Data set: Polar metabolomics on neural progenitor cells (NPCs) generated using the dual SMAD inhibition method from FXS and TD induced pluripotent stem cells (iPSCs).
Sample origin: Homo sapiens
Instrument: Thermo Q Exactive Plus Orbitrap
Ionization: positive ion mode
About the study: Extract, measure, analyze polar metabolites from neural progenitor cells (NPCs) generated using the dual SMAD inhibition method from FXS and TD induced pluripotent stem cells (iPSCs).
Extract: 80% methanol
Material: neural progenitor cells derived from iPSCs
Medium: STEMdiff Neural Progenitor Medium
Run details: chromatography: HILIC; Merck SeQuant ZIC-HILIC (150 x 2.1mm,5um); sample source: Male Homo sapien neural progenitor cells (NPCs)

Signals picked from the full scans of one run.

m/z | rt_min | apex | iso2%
93.070 | 4.82 | 9.2e4 | -
160.043 | 4.82 | 7.3e4 | -
269.074 | 4.82 | 7.0e4 | -
270.109 | 4.82 | 6.8e4 | -
404.218 | 4.82 | 6.4e4 | -
77.039 | 4.82 | 6.3e4 | -
123.075 | 4.82 | 5.8e4 | -
165.050 | 4.82 | 4.8e4 | -
241.154 | 4.84 | 4.5e5 | -
167.083 | 4.84 | 2.5e5 | -
121.078 | 4.84 | 1.3e5 | -
244.063 | 4.84 | 1.2e5 | -
105.070 | 4.84 | 1.0e5 | -
192.102 | 4.84 | 7.2e4 | -
180.113 | 4.84 | 6.3e4 | -
226.122 | 4.84 | 5.7e4 | -
135.080 | 4.84 | 5.3e4 | -
193.095 | 4.86 | 2.2e5 | -
229.155 | 4.86 | 2.1e5 | -
166.064 | 4.86 | 1.1e5 | -
194.139 | 4.86 | 8.4e4 | -
212.105 | 4.86 | 7.8e4 | -
102.047 | 4.86 | 6.9e4 | -
197.128 | 4.86 | 4.7e4 | -
113.059 | 4.86 | 4.3e4 | -
250.051 | 4.89 | 3.4e5 | -
120.076 | 4.89 | 1.8e5 | -
133.097 | 4.89 | 7.6e4 | -
152.038 | 4.89 | 7.3e4 | -
175.108 | 4.89 | 7.1e4 | -
200.237 | 4.89 | 6.2e4 | -
106.087 | 4.89 | 5.7e4 | -
241.179 | 4.89 | 5.4e4 | -
209.154 | 4.89 | 5.2e4 | -
111.056 | 4.91 | 3.3e5 | -
276.144 | 4.91 | 2.5e5 | -
250.043 | 4.91 | 1.4e5 | -
255.145 | 4.91 | 1.2e5 | -
205.108 | 4.91 | 6.9e4 | -
134.027 | 4.91 | 6.5e4 | -
329.182 | 4.91 | 5.8e4 | -
99.056 | 4.93 | 4.1e5 | -
141.066 | 4.93 | 1.2e5 | -
180.138 | 4.93 | 9.8e4 | -
146.165 | 4.93 | 8.0e4 | -
208.064 | 4.93 | 6.9e4 | -
267.159 | 4.93 | 6.2e4 | -
269.124 | 4.93 | 5.8e4 | -
117.074 | 4.93 | 5.1e4 | -
330.059 | 4.93 | 4.9e4 | -
141.139 | 4.93 | 4.3e4 | -
189.073 | 4.96 | 1.9e5 | -
112.046 | 4.96 | 1.3e5 | -
72.045 | 4.96 | 1.2e5 | -
316.136 | 4.96 | 1.0e5 | -
97.992 | 4.96 | 8.6e4 | -
103.087 | 4.96 | 8.2e4 | -
175.090 | 4.96 | 7.8e4 | -
173.165 | 4.96 | 6.3e4 | -
198.113 | 4.96 | 5.6e4 | -
304.212 | 4.96 | 4.8e4 | -
112.112 | 4.96 | 4.4e4 | -
251.164 | 4.96 | 3.8e4 | -
164.115 | 4.96 | 3.8e4 | -
139.098 | 4.98 | 4.0e5 | -
382.876 | 4.98 | 6.4e4 | -
277.180 | 4.98 | 5.3e4 | -
181.122 | 4.98 | 3.9e4 | -
113.048 | 5.01 | 3.5e5 | -
112.047 | 5.01 | 2.6e5 | -
120.066 | 5.01 | 2.1e5 | -
407.269 | 5.01 | 2.0e5 | -
251.083 | 5.01 | 1.3e5 | -
344.088 | 5.01 | 8.6e4 | -
206.040 | 5.01 | 7.8e4 | -
400.887 | 5.01 | 7.2e4 | -
377.229 | 5.01 | 6.8e4 | -
122.006 | 5.01 | 5.3e4 | -
140.107 | 5.01 | 4.9e4 | -
266.054 | 5.03 | 2.8e5 | -
157.079 | 5.03 | 1.3e5 | -
112.039 | 5.03 | 9.9e4 | -
112.058 | 5.03 | 7.1e4 | -
186.008 | 5.03 | 5.6e4 | -
122.060 | 5.03 | 5.0e4 | -
278.202 | 5.03 | 4.1e4 | -
201.052 | 5.05 | 1.1e5 | -
124.041 | 5.05 | 7.1e4 | -
174.112 | 5.05 | 4.6e4 | -
242.284 | 5.05 | 3.6e4 | -
213.123 | 5.08 | 1.9e5 | -
253.122 | 5.08 | 1.0e5 | -
94.040 | 5.08 | 1.0e5 | -
201.123 | 5.08 | 8.8e4 | -
170.118 | 5.08 | 7.4e4 | -
531.408 | 5.08 | 6.4e4 | -
142.098 | 5.08 | 5.9e4 | -
115.095 | 5.08 | 5.0e4 | -
111.044 | 5.08 | 4.9e4 | -
136.062 | 5.10 | 5.6e5 | -
128.954 | 5.10 | 4.4e5 | -
164.067 | 5.10 | 3.5e5 | -
144.927 | 5.10 | 1.3e5 | -
153.077 | 5.10 | 1.2e5 | -
154.990 | 5.10 | 9.2e4 | -
148.097 | 5.10 | 7.4e4 | -
143.040 | 5.10 | 5.3e4 | -
216.123 | 5.10 | 4.5e4 | -
112.055 | 5.12 | 2.8e5 | -
139.018 | 5.12 | 1.6e5 | -
322.107 | 5.12 | 1.5e5 | -
186.076 | 5.12 | 1.0e5 | -
125.038 | 5.12 | 8.5e4 | -
141.051 | 5.12 | 7.8e4 | -
316.954 | 5.12 | 6.4e4 | -
144.077 | 5.12 | 6.2e4 | -
115.050 | 5.12 | 6.1e4 | -
212.105 | 5.12 | 5.8e4 | -
416.373 | 5.12 | 5.3e4 | -
185.092 | 5.12 | 4.7e4 | -
168.123 | 5.12 | 4.2e4 | -
111.067 | 5.12 | 3.9e4 | -
129.102 | 5.15 | 4.5e5 | -
203.103 | 5.15 | 3.0e5 | -
164.038 | 5.15 | 2.6e5 | -
146.027 | 5.15 | 2.6e5 | -
262.165 | 5.15 | 2.3e5 | -
95.024 | 5.15 | 1.1e5 | -
140.071 | 5.15 | 6.4e4 | -
169.097 | 5.15 | 6.0e4 | -
100.022 | 5.17 | 1.0e5 | -
172.146 | 5.17 | 5.0e4 | -
334.222 | 5.17 | 4.5e4 | -
284.170 | 5.17 | 4.1e4 | -
275.067 | 5.20 | 6.4e4 | -
215.094 | 5.20 | 4.6e4 | -
87.092 | 5.22 | 2.5e5 | -
339.264 | 5.22 | 1.2e5 | -
216.058 | 5.22 | 1.2e5 | -
217.154 | 5.22 | 1.1e5 | -
200.176 | 5.22 | 1.1e5 | -
326.182 | 5.22 | 9.2e4 | -
192.024 | 5.22 | 8.7e4 | -
286.237 | 5.22 | 6.1e4 | -
245.150 | 5.22 | 4.6e4 | -
277.128 | 5.22 | 4.5e4 | -
176.066 | 5.24 | 5.5e5 | -
122.081 | 5.24 | 3.7e5 | -
129.139 | 5.24 | 2.5e5 | -
372.319 | 5.24 | 2.1e5 | -
258.108 | 5.24 | 1.9e5 | -
253.085 | 5.24 | 1.7e5 | -
236.124 | 5.24 | 1.5e5 | -
210.079 | 5.24 | 1.2e5 | -
488.394 | 5.24 | 8.6e4 | -
260.124 | 5.24 | 8.6e4 | -
168.069 | 5.24 | 8.1e4 | -
148.060 | 5.24 | 6.5e4 | -
222.079 | 5.24 | 6.5e4 | -
87.094 | 5.24 | 6.4e4 | -
428.275 | 5.24 | 6.4e4 | -
193.064 | 5.27 | 3.5e5 | -
242.175 | 5.27 | 1.7e5 | -
370.234 | 5.27 | 1.3e5 | -
221.092 | 5.27 | 1.0e5 | -
235.090 | 5.27 | 9.0e4 | -
353.210 | 5.27 | 8.4e4 | -
348.174 | 5.27 | 8.2e4 | -
126.091 | 5.27 | 7.4e4 | -
160.116 | 5.27 | 7.0e4 | -
215.139 | 5.27 | 6.7e4 | -
338.341 | 5.27 | 6.5e4 | -
117.139 | 5.27 | 6.1e4 | -
199.170 | 5.27 | 5.0e4 | -
89.108 | 5.29 | 5.2e5 | -
190.107 | 5.29 | 3.4e5 | -
173.129 | 5.29 | 2.9e5 | -
326.192 | 5.29 | 1.2e5 | -
329.142 | 5.29 | 1.0e5 | -
253.129 | 5.29 | 9.3e4 | -
514.250 | 5.29 | 7.5e4 | -
252.102 | 5.29 | 5.5e4 | -
132.109 | 5.31 | 1.2e5 | -
212.084 | 5.31 | 8.1e4 | -
493.306 | 5.31 | 7.4e4 | -
703.575 | 5.31 | 6.0e4 | -
198.112 | 5.31 | 5.4e4 | -
153.066 | 5.31 | 5.0e4 | -
235.075 | 5.34 | 6.7e5 | -
290.086 | 5.34 | 5.6e5 | -
113.108 | 5.34 | 3.8e5 | -
306.060 | 5.34 | 1.9e5 | -
312.111 | 5.34 | 1.1e5 | -
236.149 | 5.34 | 6.2e4 | -
302.114 | 5.36 | 4.9e5 | -
466.196 | 5.36 | 3.7e5 | -
263.084 | 5.36 | 3.4e5 | -
521.170 | 5.36 | 2.6e5 | -
318.113 | 5.36 | 2.6e5 | -
193.122 | 5.36 | 2.1e5 | -
